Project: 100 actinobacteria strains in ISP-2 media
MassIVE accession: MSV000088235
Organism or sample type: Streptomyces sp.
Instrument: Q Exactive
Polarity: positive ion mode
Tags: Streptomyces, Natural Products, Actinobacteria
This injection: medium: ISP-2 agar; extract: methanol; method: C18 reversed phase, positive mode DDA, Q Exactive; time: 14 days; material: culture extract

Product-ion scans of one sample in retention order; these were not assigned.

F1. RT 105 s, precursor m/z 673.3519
strong (>30%): 126.0913
medium (5-30%): 215.1027 385.2081 143.1178 232.1291 289.1505 284.1605 459.2560 131.0815
weak (<5%): 271.1402 187.1076 127.0944 171.1127 238.1548 312.1556 367.1977 129.1023

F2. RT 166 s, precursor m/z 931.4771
strong (>30%): 300.1554 435.1875 453.1981 237.1235
medium (5-30%): 417.1769 154.0499 126.0549 326.1710 461.2033 180.0657 389.1823 253.1547 282.1448 479.2137 454.2001
weak (<5%): 301.1590 136.0396 643.3403 436.1895 443.1941 687.3340 705.3451

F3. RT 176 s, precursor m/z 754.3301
strong (>30%): 467.1953 754.3306 470.1573 436.1277
medium (5-30%): 342.0620 468.1976 736.3224 439.2001 466.1856 471.1607 449.1850 313.1205 356.1276 435.1189 418.1172
weak (<5%): 397.1535 485.2061 451.2002 345.1011 374.1382 295.1109 229.1547

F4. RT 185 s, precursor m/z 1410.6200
strong (>30%): 177.0757 111.0441 161.0809 287.1125
medium (5-30%): 159.0653 127.0389 129.0546 239.0912 271.1176 143.0704 145.0496 269.1020 109.0284 337.1494 237.0761
weak (<5%): 213.0758 125.0597 113.0597 117.0545 141.0545 221.0811 101.0598

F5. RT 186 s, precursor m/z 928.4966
strong (>30%): 213.0870 312.1552 395.1926 508.2764 641.3147 623.3044 540.2671 413.2033 526.2866 754.3989
medium (5-30%): 736.3880 284.1605 215.1393 328.1142 510.2188 427.1822 187.1443 625.3551 296.1967 399.1867 230.1127 314.2070

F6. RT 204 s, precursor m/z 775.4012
strong (>30%): 343.1609 428.2502
medium (5-30%): 609.3242 383.1558 400.1822 200.1394 496.2405 129.1023 411.2227 228.1345 468.2458 229.1180 285.1555 456.2448 393.2126 230.0772 513.2661 581.3282 171.1128 183.1126 478.2295 284.1965

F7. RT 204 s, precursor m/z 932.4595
strong (>30%): 300.1552 435.1873 453.1978 237.1232 154.0498
medium (5-30%): 417.1766 126.0549 326.1710 436.1907 301.1584 180.0653 461.2034 282.1449 254.1494 454.2009 389.1817 418.1805 479.2135 399.1657
weak (<5%): 136.0392 443.1924 253.1545

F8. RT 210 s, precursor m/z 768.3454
strong (>30%): 481.2109 768.3461 470.1571
medium (5-30%): 436.1279 342.0620 482.2137 480.2030 750.3347 453.2165 463.2001 370.1428 471.1609 465.2164 327.1366 435.1204
weak (<5%): 309.1257 418.1165 411.1696 388.1533 311.1404 350.1530 319.0857

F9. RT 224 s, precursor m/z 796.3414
strong (>30%): 509.2055 512.1677 796.3408 481.2109
medium (5-30%): 510.2080 778.3301 215.0475 513.1694 465.2152 463.2003 527.2165
weak (<5%): 292.0746 491.1964 313.1205 493.2112 439.1988 126.0914 197.0369 418.1780 261.0538 538.1472 779.3300

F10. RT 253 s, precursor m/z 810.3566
strong (>30%): 523.2213 512.1675 810.3567 495.2263
medium (5-30%): 792.3467 524.2234 215.0473 513.1709 477.2155 479.2315 541.2314 327.1360 496.2311
weak (<5%): 292.0745 126.0914 197.0372 322.0855 339.1113 354.0619 505.2115 342.0627 507.2243

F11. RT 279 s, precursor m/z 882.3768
strong (>30%): 595.2426
medium (5-30%): 570.1730 470.1572 567.2473 594.2344 596.2457 882.3773 566.2394 495.2263 782.3627 467.2309
weak (<5%): 450.2050 764.3503 350.0784 255.0425 577.2322 552.1620 864.3630 571.1765 436.1288 366.1483 384.1573

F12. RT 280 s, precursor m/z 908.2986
strong (>30%): 418.1721
medium (5-30%): 182.0924 377.1569 446.1669 222.0697 268.0752 236.1029 209.0921 419.1752 237.0870 208.1081
weak (<5%): 359.1468 400.1613 595.2257 210.0874 405.1523 222.0871 165.0659

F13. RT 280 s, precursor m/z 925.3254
strong (>30%): 418.1723 446.1671
medium (5-30%): 377.1570 268.0752 182.0925 222.0696 236.1030 419.1753 209.0920 208.1083
weak (<5%): 447.1708 237.0871 595.2278 359.1466 378.1598 613.2372 210.0873 405.1517

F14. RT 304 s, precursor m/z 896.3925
strong (>30%): 609.2581 570.1727
medium (5-30%): 470.1573 608.2492 610.2610 581.2632 580.2556 796.3788 509.2412 896.3940 481.2464 255.0422 571.1745
weak (<5%): 878.3826 563.2498 797.3792 398.1742 350.0793 453.1306 436.1270 464.2198 778.3619

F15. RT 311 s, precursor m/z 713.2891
strong (>30%): 208.1080 183.0764 211.0713
medium (5-30%): 236.1029 418.1720 268.1293 222.1235
weak (<5%): 209.1118 400.1620 485.2149 184.0794 165.0657

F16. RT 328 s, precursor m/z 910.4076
strong (>30%): 623.2737 570.1731
medium (5-30%): 622.2643 470.1570 594.2707 624.2770 595.2790 910.4102 523.2582 810.3930 255.0423 412.1896
weak (<5%): 577.2661 342.0616 892.3967 478.2364 350.0791 495.2601 471.1594 436.1275 395.1629 552.1623

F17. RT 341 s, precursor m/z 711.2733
strong (>30%): 208.1081
medium (5-30%): 181.0607 416.1564
weak (<5%): 209.1117 236.1031 209.0556 222.1238 398.1460 268.1292

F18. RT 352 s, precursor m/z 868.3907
strong (>30%): 335.0737 162.0761 261.0370
medium (5-30%): 173.0210 496.1422 336.0773
weak (<5%): 355.2490 109.0284 211.2057 163.0599

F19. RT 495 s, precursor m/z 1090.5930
strong (>30%): 311.2581 325.2737 162.0761
medium (5-30%): 155.0104 535.2664 335.0735 312.2620
weak (<5%): 326.2770 237.2211 339.2896 317.0632 549.2816 553.2763

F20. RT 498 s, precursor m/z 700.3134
strong (>30%): 659.2874
medium (5-30%): 660.2906 700.3139

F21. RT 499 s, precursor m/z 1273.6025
strong (>30%): 581.2429 637.3065
medium (5-30%): 525.1808 582.2455
weak (<5%): 581.1954 395.8003 521.4744 515.5760 750.5318 393.0872 154.8380

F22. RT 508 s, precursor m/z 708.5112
strong (>30%): 551.3286 607.3915 495.2661
medium (5-30%): 663.4543 552.3328 608.3950 496.2701 566.5246 439.2022
weak (<5%): 123.0417 123.0806 163.0754 113.0597 567.5284 664.4561 223.0943 137.0572

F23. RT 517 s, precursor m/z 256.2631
strong (>30%): 256.2635 137.0961
medium (5-30%): 215.0114 239.1279 173.9848 193.1216 191.9718 197.1167 113.0598
weak (<5%): 211.0831
